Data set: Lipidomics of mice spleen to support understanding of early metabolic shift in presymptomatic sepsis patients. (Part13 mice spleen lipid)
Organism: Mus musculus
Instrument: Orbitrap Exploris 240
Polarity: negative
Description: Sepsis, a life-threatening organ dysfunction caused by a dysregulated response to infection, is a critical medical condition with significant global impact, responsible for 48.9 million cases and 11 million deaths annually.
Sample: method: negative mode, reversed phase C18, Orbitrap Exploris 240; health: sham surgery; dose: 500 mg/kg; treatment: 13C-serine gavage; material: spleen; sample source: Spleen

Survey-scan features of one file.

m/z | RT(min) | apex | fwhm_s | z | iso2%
826.559 | 6.36 | 2.4e6 | 7 | 1 | 15
817.157 | 6.36 | 1.1e6 | 6 | 1 | 62
249.978 | 6.40 | 1.2e6 | 3 | - | -
206.973 | 6.44 | 4.1e6 | 8 | 1 | -
249.978 | 6.44 | 2.2e6 | 3 | - | -
235.926 | 6.44 | 1.5e6 | 3 | - | -
773.533 | 6.52 | 1.3e6 | 7 | 1 | -
762.507 | 6.53 | 1.6e6 | 6 | 1 | -
756.175 | 6.53 | 1.4e6 | 6 | - | -
818.065 | 6.54 | 1.6e7 | 7 | 1 | 89
810.034 | 6.54 | 9.9e6 | 6 | 1 | 46
808.037 | 6.54 | 8.3e6 | 6 | 1 | -
798.165 | 6.54 | 4.8e6 | 8 | - | -
773.068 | 6.54 | 1.3e6 | 7 | - | -
599.116 | 6.54 | 1.2e6 | 7 | - | -
757.173 | 6.54 | 1.1e6 | 6 | 1 | -
799.138 | 6.55 | 1.6e7 | 6 | 1 | 54
719.149 | 6.55 | 1.3e7 | 7 | 1 | 79
828.094 | 6.55 | 7.9e6 | 7 | 1 | 51
746.168 | 6.56 | 7.1e6 | 7 | 1 | 52
202.079 | 6.56 | 5.6e6 | 7 | 1 | -
729.177 | 6.56 | 3.1e6 | 8 | 1 | 54
755.174 | 6.56 | 2.2e6 | 7 | - | -
740.546 | 6.56 | 1.9e6 | 7 | 1 | -
775.065 | 6.56 | 1.3e6 | 6 | 1 | 39
774.069 | 6.56 | 1.1e6 | 7 | - | -
593.122 | 6.57 | 2.2e8 | 7 | 1 | 42
683.172 | 6.57 | 3.8e7 | 7 | 1 | 48
639.127 | 6.57 | 7.6e6 | 6 | 1 | 39
203.087 | 6.57 | 1.6e6 | 8 | - | -
521.082 | 6.57 | 1.6e6 | 7 | 1 | 35
797.165 | 6.58 | 7.2e6 | 8 | - | -
893.155 | 6.63 | 1.8e6 | 20 | 1 | 82
546.189 | 6.65 | 6.7e6 | 7 | 1 | 94
591.329 | 6.65 | 2.0e6 | 6 | 1 | 8
206.973 | 6.66 | 7.8e6 | 12 | 1 | 2
550.183 | 6.66 | 2.1e6 | 7 | 1 | 12
600.225 | 6.66 | 1.5e6 | 5 | 1 | 61
221.025 | 6.66 | 1.1e6 | 12 | - | -
556.217 | 6.67 | 2.9e6 | 6 | 1 | 66
547.322 | 6.67 | 1.3e6 | 5 | 1 | 8
939.160 | 6.75 | 1.2e6 | 7 | 1 | 66
815.552 | 6.75 | 1.1e6 | 8 | 1 | 15
817.157 | 6.76 | 1.1e6 | 7 | 1 | 64
747.565 | 6.77 | 8.9e6 | 8 | 1 | 13
850.559 | 6.82 | 5.1e6 | 8 | 1 | 20
750.529 | 6.90 | 2.1e6 | 8 | 1 | 12
782.637 | 7.00 | 1.3e6 | 9 | 1 | 13
834.528 | 7.06 | 6.0e6 | 9 | 1 | 17
776.544 | 7.18 | 4.4e6 | 12 | 1 | 14
887.193 | 7.18 | 3.7e6 | 6 | 1 | 57
906.118 | 7.18 | 3.6e6 | 5 | 1 | 89
896.089 | 7.18 | 3.0e6 | 5 | 1 | 109
916.146 | 7.18 | 1.8e6 | 5 | 1 | 59
885.549 | 7.26 | 1.8e7 | 7 | 1 | 16
953.536 | 7.26 | 1.1e6 | 7 | 1 | 20
956.517 | 7.32 | 1.0e6 | 9 | 1 | -
826.560 | 7.33 | 2.9e7 | 8 | 1 | 14
762.507 | 7.33 | 5.8e6 | 8 | 1 | 15
894.547 | 7.33 | 1.9e6 | 9 | 1 | 14
746.512 | 7.41 | 1.1e6 | 9 | - | -
903.153 | 7.50 | 2.1e6 | 7 | 1 | 72
924.076 | 7.50 | 1.5e6 | 7 | 1 | 42
932.104 | 7.51 | 3.8e6 | 6 | 1 | 64
747.517 | 7.51 | 1.5e6 | 9 | 1 | 10
922.076 | 7.51 | 1.3e6 | 7 | 1 | -
869.165 | 7.52 | 5.1e6 | 7 | 1 | 96
947.181 | 7.52 | 4.9e6 | 7 | 1 | 70
896.185 | 7.52 | 2.9e6 | 6 | 1 | 64
852.575 | 7.54 | 7.0e6 | 10 | 1 | 16
789.144 | 7.54 | 3.0e6 | 7 | 1 | 62
743.139 | 7.55 | 5.7e7 | 7 | 1 | 58
833.188 | 7.55 | 4.5e6 | 7 | 1 | 67
788.523 | 7.55 | 4.2e6 | 9 | 1 | 14
815.178 | 7.55 | 1.3e6 | 8 | 1 | -
729.107 | 7.55 | 1.1e6 | 7 | 1 | 25
810.528 | 7.56 | 8.0e6 | 8 | 1 | 16
817.155 | 7.56 | 3.1e6 | 7 | 1 | 67
727.107 | 7.56 | 1.8e6 | 7 | - | -
728.108 | 7.57 | 1.4e6 | 7 | - | -
202.079 | 7.58 | 2.0e6 | 12 | - | -
803.196 | 7.59 | 2.9e6 | 7 | 1 | 62
802.560 | 7.63 | 2.4e7 | 9 | 1 | 13
595.101 | 7.64 | 6.1e6 | 7 | 1 | 40
713.146 | 7.64 | 1.6e6 | 7 | 1 | 53
932.517 | 7.64 | 1.1e6 | 10 | 1 | 16
667.141 | 7.66 | 2.4e7 | 7 | 1 | 51
870.547 | 7.66 | 1.7e6 | 10 | 1 | 17
794.168 | 7.66 | 1.6e6 | 7 | - | -
871.184 | 7.66 | 1.5e6 | 7 | 1 | -
902.113 | 7.67 | 4.0e6 | 7 | 1 | 61
793.168 | 7.67 | 2.0e6 | 7 | - | -
795.166 | 7.67 | 1.7e6 | 9 | 1 | 34
836.543 | 7.67 | 1.5e6 | 9 | 1 | 18
892.084 | 7.68 | 2.6e6 | 7 | 1 | 86
873.158 | 7.69 | 2.7e6 | 16 | 1 | 61
843.167 | 7.82 | 1.1e6 | 7 | 1 | 59
786.528 | 7.85 | 2.1e6 | 9 | 1 | -
743.139 | 7.86 | 2.3e6 | 7 | 1 | 56
828.575 | 7.87 | 4.5e6 | 11 | 1 | 15
738.507 | 7.88 | 8.6e6 | 9 | 1 | 13
878.591 | 7.88 | 1.1e6 | 10 | 1 | 19
1036.087 | 7.98 | 1.1e6 | 13 | 1 | -
1032.091 | 8.00 | 4.8e6 | 13 | 1 | 60
1042.120 | 8.02 | 7.0e6 | 13 | 1 | 45
1040.121 | 8.02 | 6.0e6 | 14 | 1 | -
1050.151 | 8.02 | 5.4e6 | 10 | 1 | 86
1030.092 | 8.02 | 3.6e6 | 14 | 1 | -
1019.221 | 8.04 | 1.3e6 | 9 | 1 | -
968.223 | 8.05 | 2.5e6 | 8 | 1 | 83
951.233 | 8.06 | 5.3e7 | 7 | 1 | 83
313.078 | 8.06 | 1.9e7 | 7 | 1 | 13
239.060 | 8.06 | 1.2e7 | 7 | - | -
1021.196 | 8.06 | 9.6e6 | 12 | 1 | 79
223.028 | 8.06 | 7.6e6 | 7 | - | -
941.205 | 8.06 | 5.3e6 | 8 | 1 | 109
387.097 | 8.06 | 2.4e6 | 7 | 1 | 19
297.047 | 8.06 | 2.0e6 | 7 | - | -
240.058 | 8.06 | 2.0e6 | 7 | 1 | -
977.230 | 8.06 | 1.4e6 | 8 | 1 | 82
241.056 | 8.06 | 1.2e6 | 6 | - | -
224.027 | 8.06 | 1.0e6 | 7 | - | -
202.079 | 8.07 | 2.2e6 | 16 | 1 | -
461.116 | 8.07 | 1.4e6 | 8 | 1 | 23
764.522 | 8.11 | 6.5e6 | 10 | 1 | 15
743.139 | 8.16 | 4.2e7 | 9 | 1 | 59
789.144 | 8.16 | 3.2e6 | 9 | 1 | -
797.603 | 8.17 | 6.0e6 | 10 | 1 | 15
923.078 | 8.17 | 2.3e6 | 6 | - | -
947.181 | 8.18 | 6.1e6 | 9 | 1 | 69
932.105 | 8.18 | 3.7e6 | 7 | 1 | 68
903.152 | 8.18 | 2.6e6 | 6 | 1 | 73
922.076 | 8.18 | 2.4e6 | 6 | - | -
924.076 | 8.18 | 2.4e6 | 7 | 1 | 47
815.178 | 8.18 | 1.2e6 | 9 | 1 | 72
833.189 | 8.19 | 5.0e6 | 10 | 1 | 70
896.185 | 8.19 | 2.3e6 | 9 | 1 | 73
869.165 | 8.20 | 4.8e6 | 10 | 1 | 105
714.508 | 8.21 | 2.9e6 | 8 | 1 | 15
829.579 | 8.21 | 1.2e6 | 12 | - | -
810.565 | 8.24 | 1.5e6 | 9 | 1 | 16
521.082 | 8.24 | 1.0e6 | 7 | 1 | 33
567.088 | 8.25 | 1.7e6 | 7 | 1 | 30
667.141 | 8.29 | 3.1e6 | 7 | 1 | 41
746.512 | 8.31 | 1.5e7 | 8 | 1 | 14
814.500 | 8.31 | 1.2e6 | 9 | - | -
812.543 | 8.47 | 1.0e6 | 9 | 1 | 16
740.523 | 8.48 | 1.4e6 | 11 | 1 | 13
772.528 | 8.53 | 2.4e6 | 13 | 1 | 15
812.581 | 8.67 | 2.5e6 | 10 | 1 | 14
838.596 | 8.85 | 3.7e6 | 11 | 1 | 15
1085.128 | 8.96 | 1.7e6 | 10 | 1 | 97
790.500 | 8.97 | 1.6e6 | 9 | - | -
722.512 | 8.99 | 2.3e7 | 10 | 1 | 12
854.591 | 8.99 | 1.9e6 | 10 | 1 | 16
852.470 | 8.99 | 1.0e6 | 9 | 1 | 17
775.596 | 9.04 | 2.1e6 | 10 | 1 | 14
878.591 | 9.05 | 1.7e6 | 9 | 1 | 22
817.157 | 9.07 | 3.8e6 | 9 | 1 | 69
727.107 | 9.08 | 1.6e6 | 8 | 1 | 57
907.207 | 9.08 | 1.1e6 | 9 | 1 | 69
908.517 | 9.13 | 1.3e6 | 12 | - | -
748.528 | 9.14 | 6.5e6 | 14 | 1 | 13
778.560 | 9.16 | 3.4e7 | 10 | 1 | 13
846.547 | 9.17 | 2.3e6 | 12 | 1 | -
206.973 | 9.19 | 5.3e6 | 46 | - | -
838.559 | 9.23 | 1.8e6 | 10 | 1 | 20
804.575 | 9.46 | 1.6e7 | 14 | 1 | 14
872.562 | 9.48 | 1.4e6 | 15 | 1 | -
961.212 | 9.53 | 2.8e6 | 9 | 1 | 65
972.106 | 9.53 | 1.7e6 | 9 | 1 | 47
980.134 | 9.53 | 1.5e6 | 10 | 1 | 100
727.107 | 9.53 | 1.3e6 | 10 | 1 | 55
907.207 | 9.53 | 1.1e6 | 10 | 1 | 77
817.157 | 9.54 | 3.1e6 | 10 | 1 | 69
970.108 | 9.56 | 1.3e6 | 10 | 1 | -
1021.200 | 9.56 | 1.0e6 | 11 | 1 | 81
750.543 | 9.58 | 1.1e6 | 12 | 1 | -
572.481 | 9.68 | 1.8e6 | 9 | 1 | 32
788.544 | 9.68 | 1.8e6 | 12 | 1 | -
766.539 | 9.68 | 1.3e6 | 10 | 1 | -
599.500 | 9.70 | 1.3e6 | 8 | 1 | 11
582.510 | 9.71 | 5.2e6 | 8 | 1 | 12
650.497 | 9.71 | 2.6e6 | 7 | 1 | 9
790.539 | 9.75 | 7.7e6 | 11 | 1 | 16
922.578 | 9.75 | 1.0e6 | 13 | 1 | -
854.591 | 9.77 | 1.2e7 | 11 | 1 | 16
803.105 | 9.83 | 2.9e6 | 11 | 1 | 62
830.591 | 9.83 | 2.7e6 | 14 | 1 | 16
880.606 | 9.88 | 1.0e6 | 11 | 1 | 18
893.155 | 10.15 | 1.1e6 | 10 | 1 | 71
830.591 | 10.18 | 6.3e6 | 11 | 1 | 14
965.195 | 10.19 | 2.1e6 | 9 | 1 | 81
716.523 | 10.22 | 1.3e6 | 15 | 1 | 12
1025.161 | 10.27 | 1.6e6 | 13 | 1 | -
1027.160 | 10.31 | 1.5e6 | 12 | 1 | 34
1106.110 | 10.44 | 4.4e6 | 20 | 1 | -
746.137 | 10.44 | 1.4e6 | 10 | - | -
744.139 | 10.45 | 3.5e6 | 10 | - | -
743.139 | 10.48 | 5.6e6 | 9 | - | -
745.137 | 10.48 | 3.0e6 | 9 | - | -
202.079 | 10.49 | 2.2e6 | 12 | 1 | -
834.526 | 10.49 | 2.2e6 | 12 | - | -
896.496 | 10.49 | 1.3e6 | 12 | 1 | -
387.097 | 10.50 | 3.0e6 | 9 | - | -
766.539 | 10.51 | 2.5e7 | 11 | 1 | -
313.078 | 10.51 | 8.9e6 | 9 | 1 | 14
1017.222 | 10.51 | 4.7e6 | 12 | 1 | 50
1042.242 | 10.51 | 2.8e6 | 12 | 1 | -
1093.239 | 10.51 | 1.6e6 | 11 | 1 | -
1051.249 | 10.51 | 1.1e6 | 10 | 1 | -
1025.252 | 10.53 | 4.0e7 | 9 | 1 | 89
239.060 | 10.53 | 7.7e6 | 9 | - | -
1015.224 | 10.53 | 4.0e6 | 10 | 1 | -
297.047 | 10.53 | 1.2e6 | 9 | 1 | 13
240.059 | 10.54 | 1.1e6 | 9 | 1 | -
835.529 | 10.54 | 1.1e6 | 12 | - | -
223.028 | 10.55 | 5.8e6 | 9 | - | -
1124.169 | 10.55 | 2.4e6 | 14 | 1 | 87
1095.216 | 10.56 | 7.2e6 | 15 | 1 | 90
1044.241 | 10.56 | 2.3e6 | 12 | 1 | 36
1116.139 | 10.57 | 4.8e6 | 17 | 1 | 49
1114.140 | 10.57 | 4.3e6 | 17 | 1 | -
1104.111 | 10.57 | 3.1e6 | 19 | - | -
1108.108 | 10.57 | 2.9e6 | 20 | 1 | 35
1105.112 | 10.60 | 2.8e6 | 20 | - | -
792.553 | 10.65 | 2.0e6 | 10 | 1 | 14
764.581 | 10.92 | 1.4e6 | 14 | 1 | 13
742.539 | 10.94 | 3.2e6 | 12 | - | -
743.542 | 10.99 | 1.5e6 | 11 | - | -
750.544 | 11.03 | 4.6e6 | 12 | 1 | 13
774.544 | 11.06 | 3.0e6 | 11 | 1 | -
790.596 | 11.13 | 2.5e6 | 15 | 1 | 14
988.046 | 11.42 | 1.1e6 | 11 | 1 | 54
750.544 | 11.95 | 7.0e6 | 13 | 1 | 13
206.973 | 12.12 | 1.0e7 | 3 | 1 | 2
249.978 | 12.12 | 5.8e6 | 3 | - | -
235.926 | 12.12 | 3.9e6 | 3 | - | -
352.853 | 12.12 | 2.5e6 | 2 | - | -
239.949 | 12.12 | 1.8e6 | 3 | - | -
221.025 | 12.12 | 1.5e6 | 3 | 1 | -
225.897 | 12.12 | 1.3e6 | 3 | - | -
231.932 | 12.12 | 1.3e6 | 3 | - | -
205.988 | 12.12 | 1.1e6 | 3 | - | -
806.591 | 12.17 | 1.6e6 | 14 | - | -
1046.124 | 12.55 | 2.5e6 | 11 | 1 | 56
1044.126 | 12.55 | 1.9e6 | 12 | 1 | -
1056.154 | 12.55 | 1.4e6 | 10 | 1 | 37
1054.155 | 12.55 | 1.3e6 | 10 | 1 | -
856.662 | 12.55 | 1.2e6 | 13 | - | -
855.659 | 12.58 | 2.1e6 | 13 | - | -
1035.230 | 12.58 | 2.1e6 | 11 | 1 | 76
832.607 | 12.59 | 1.3e6 | 30 | 1 | 15
1011.200 | 12.79 | 1.7e6 | 11 | 1 | 90
1079.187 | 12.79 | 1.4e6 | 12 | 1 | 103
1102.087 | 12.79 | 1.0e6 | 11 | - | -
794.570 | 12.85 | 2.7e6 | 13 | 1 | -
1102.087 | 13.05 | 1.4e6 | 7 | 1 | 46
1100.088 | 13.05 | 1.2e6 | 7 | 1 | -
1081.178 | 13.06 | 1.5e6 | 8 | 1 | 63
1028.191 | 13.06 | 1.2e6 | 7 | 1 | 91
1003.170 | 13.06 | 1.1e6 | 7 | 1 | 45
965.195 | 13.08 | 3.6e6 | 7 | 1 | 87
1079.188 | 13.08 | 1.3e6 | 8 | 1 | -
875.144 | 13.08 | 1.3e6 | 7 | 1 | 79
593.122 | 13.15 | 1.3e6 | 5 | 1 | 45
1180.126 | 13.16 | 4.0e6 | 7 | 1 | 66
1190.157 | 13.16 | 3.0e6 | 8 | - | -
1179.125 | 13.16 | 2.5e6 | 7 | - | -
1189.159 | 13.16 | 2.4e6 | 8 | - | -
1192.157 | 13.16 | 1.5e6 | 8 | - | -
1198.188 | 13.17 | 1.4e6 | 6 | - | -
239.060 | 13.18 | 2.8e7 | 4 | - | -
1091.241 | 13.18 | 9.1e6 | 5 | 1 | 52
1089.242 | 13.18 | 6.8e6 | 5 | 1 | -
1169.237 | 13.18 | 5.6e6 | 6 | 1 | 88
224.027 | 13.18 | 3.1e6 | 4 | 1 | -
1116.265 | 13.18 | 2.8e6 | 5 | 1 | -
225.025 | 13.18 | 2.6e6 | 3 | - | -
1168.258 | 13.18 | 2.4e6 | 5 | - | -
297.047 | 13.18 | 2.0e6 | 4 | - | -
1167.257 | 13.18 | 2.0e6 | 5 | - | -
1125.268 | 13.18 | 1.3e6 | 5 | 1 | 91
1099.271 | 13.20 | 8.7e7 | 4 | 1 | 103
223.028 | 13.20 | 2.5e7 | 3 | - | -
313.078 | 13.20 | 1.0e7 | 4 | 1 | 15
202.079 | 13.20 | 6.6e6 | 5 | 1 | -
387.097 | 13.20 | 4.5e6 | 3 | 1 | 23
1071.167 | 13.20 | 4.1e6 | 5 | 1 | 107
240.059 | 13.20 | 3.9e6 | 4 | 1 | -
241.056 | 13.20 | 2.7e6 | 4 | - | -
1115.210 | 13.20 | 2.6e6 | 4 | 1 | 85
203.087 | 13.20 | 1.8e6 | 5 | - | -
800.625 | 13.20 | 1.1e6 | 4 | 1 | -
965.194 | 13.21 | 2.6e7 | 3 | 1 | 87
803.105 | 13.21 | 1.8e6 | 4 | 1 | 58
893.155 | 13.21 | 1.4e6 | 7 | - | -
1030.158 | 13.21 | 1.2e6 | 6 | 1 | -
875.144 | 13.22 | 9.3e6 | 4 | 1 | 75
744.554 | 13.22 | 5.9e6 | 5 | 1 | 12
1191.158 | 13.22 | 2.1e6 | 8 | - | -
894.155 | 13.22 | 1.4e6 | 5 | 1 | 51
1199.190 | 13.22 | 1.2e6 | 7 | 1 | 48
1188.159 | 13.23 | 2.5e6 | 8 | - | -
1178.126 | 13.23 | 1.8e6 | 5 | - | -
1001.170 | 13.23 | 1.4e6 | 8 | - | -
1011.200 | 13.27 | 3.0e6 | 7 | 1 | 80
778.575 | 13.27 | 1.2e6 | 5 | 1 | 14
1079.188 | 13.30 | 2.3e6 | 8 | - | -
1003.169 | 13.30 | 1.7e6 | 8 | 1 | 51
1002.171 | 13.30 | 1.3e6 | 5 | - | -
1082.186 | 13.30 | 1.2e6 | 8 | 1 | 29
852.656 | 13.32 | 1.5e6 | 4 | 1 | 24
206.973 | 13.33 | 1.3e6 | 23 | - | -
1088.156 | 13.39 | 1.4e6 | 6 | 1 | 94
1231.203 | 13.39 | 1.2e6 | 18 | - | -
1025.161 | 13.40 | 2.3e7 | 6 | 1 | 101
1015.198 | 13.40 | 2.2e6 | 7 | - | -
778.575 | 13.41 | 7.1e6 | 4 | 1 | 14
1139.153 | 13.41 | 2.9e6 | 6 | 1 | 95
1063.137 | 13.41 | 1.5e6 | 5 | 1 | 48
802.575 | 13.41 | 1.4e6 | 4 | 1 | -
1061.138 | 13.41 | 1.3e6 | 5 | 1 | -
935.111 | 13.41 | 1.1e6 | 5 | 1 | 70
846.562 | 13.41 | 1.0e6 | 4 | 1 | 19
1086.130 | 13.42 | 1.0e6 | 14 | - | -
951.233 | 13.43 | 3.9e6 | 3 | 1 | 77
1011.200 | 13.46 | 7.2e6 | 7 | 1 | 85
1016.197 | 13.46 | 1.1e6 | 6 | 1 | 16
1079.188 | 13.49 | 5.6e6 | 6 | 1 | 89
1001.171 | 13.49 | 3.9e6 | 5 | 1 | -
1100.089 | 13.49 | 2.7e6 | 4 | 1 | 107
1092.058 | 13.49 | 1.7e6 | 4 | 1 | 61
971.189 | 13.49 | 1.6e6 | 3 | 1 | -
1090.059 | 13.49 | 1.1e6 | 4 | 1 | -
967.194 | 13.50 | 2.4e7 | 4 | 1 | 33
876.145 | 13.50 | 8.6e6 | 3 | 1 | 48
1003.170 | 13.50 | 4.8e6 | 5 | 1 | 51
1030.192 | 13.50 | 2.9e6 | 5 | 1 | 34
1029.197 | 13.50 | 2.6e6 | 3 | - | -
1028.185 | 13.50 | 2.4e6 | 4 | - | -
893.155 | 13.50 | 1.2e6 | 3 | - | -
951.233 | 13.53 | 2.6e7 | 3 | 1 | 75
1019.220 | 13.53 | 5.1e6 | 3 | 1 | 87
941.205 | 13.53 | 4.1e6 | 3 | 1 | 96
816.179 | 13.53 | 2.0e6 | 3 | 1 | -
906.228 | 13.53 | 2.0e6 | 3 | 1 | 39
905.228 | 13.53 | 2.0e6 | 3 | - | -
780.590 | 13.53 | 1.7e6 | 5 | 1 | 18
743.139 | 13.53 | 1.1e6 | 3 | 1 | 54
593.122 | 13.53 | 1.1e6 | 4 | - | -
815.178 | 13.54 | 2.3e6 | 3 | - | -
1109.249 | 13.56 | 1.7e6 | 3 | 1 | 85
728.559 | 13.56 | 1.7e6 | 5 | 1 | 14
1120.142 | 13.56 | 1.7e6 | 3 | 1 | 52
894.156 | 13.58 | 1.6e6 | 3 | 1 | 47
965.194 | 13.59 | 3.0e7 | 4 | 1 | 91
875.144 | 13.59 | 1.1e7 | 4 | 1 | 73
803.105 | 13.59 | 2.1e6 | 5 | 1 | 66
893.155 | 13.59 | 1.7e6 | 5 | - | -
1011.200 | 13.60 | 9.1e6 | 3 | 1 | 76
1028.159 | 13.60 | 3.4e6 | 7 | - | -
993.650 | 13.60 | 1.0e6 | 5 | 1 | -
804.590 | 13.60 | 1.0e6 | 5 | - | -
1173.290 | 13.61 | 9.1e7 | 3 | 1 | 109
239.060 | 13.61 | 2.9e7 | 3 | - | -
857.674 | 13.61 | 2.7e7 | 5 | 1 | 18
1165.260 | 13.61 | 6.0e6 | 4 | 1 | 60
202.079 | 13.61 | 6.0e6 | 4 | 1 | -
1243.261 | 13.61 | 5.2e6 | 5 | 1 | 76
925.662 | 13.61 | 3.9e6 | 5 | 1 | 21
297.047 | 13.61 | 3.8e6 | 3 | 1 | -
778.575 | 13.61 | 3.6e6 | 4 | 1 | -
1241.276 | 13.61 | 2.7e6 | 4 | 1 | -
387.097 | 13.61 | 2.7e6 | 3 | 1 | -
203.087 | 13.61 | 1.8e6 | 5 | - | -
1272.207 | 13.61 | 1.4e6 | 5 | - | -
203.074 | 13.61 | 1.1e6 | 3 | - | -
847.645 | 13.61 | 1.1e6 | 5 | 1 | 35
223.028 | 13.62 | 3.0e7 | 3 | - | -
313.078 | 13.62 | 1.4e7 | 3 | 1 | 16
1163.263 | 13.62 | 4.7e6 | 4 | 1 | -
224.027 | 13.62 | 4.2e6 | 3 | - | -
240.058 | 13.62 | 3.7e6 | 3 | - | -
225.025 | 13.62 | 3.0e6 | 3 | - | -
241.056 | 13.62 | 3.0e6 | 3 | - | -
1190.280 | 13.62 | 2.8e6 | 4 | 1 | -
1175.181 | 13.62 | 2.2e6 | 16 | - | -
1199.286 | 13.62 | 1.5e6 | 3 | 1 | 80
1085.127 | 13.62 | 1.4e6 | 6 | 1 | 108
1176.182 | 13.63 | 2.6e6 | 10 | 1 | 71
831.659 | 13.64 | 6.0e6 | 5 | 1 | 16
815.178 | 13.64 | 6.0e6 | 4 | - | -
816.179 | 13.64 | 5.1e6 | 4 | - | -
817.177 | 13.64 | 4.3e6 | 3 | 1 | 27
743.139 | 13.64 | 4.3e6 | 4 | 1 | 60
1273.207 | 13.64 | 1.8e6 | 5 | 1 | 61
1262.179 | 13.64 | 1.7e6 | 7 | 1 | -
1115.211 | 13.65 | 9.4e6 | 7 | 1 | 104
1025.161 | 13.65 | 5.7e6 | 8 | 1 | 95
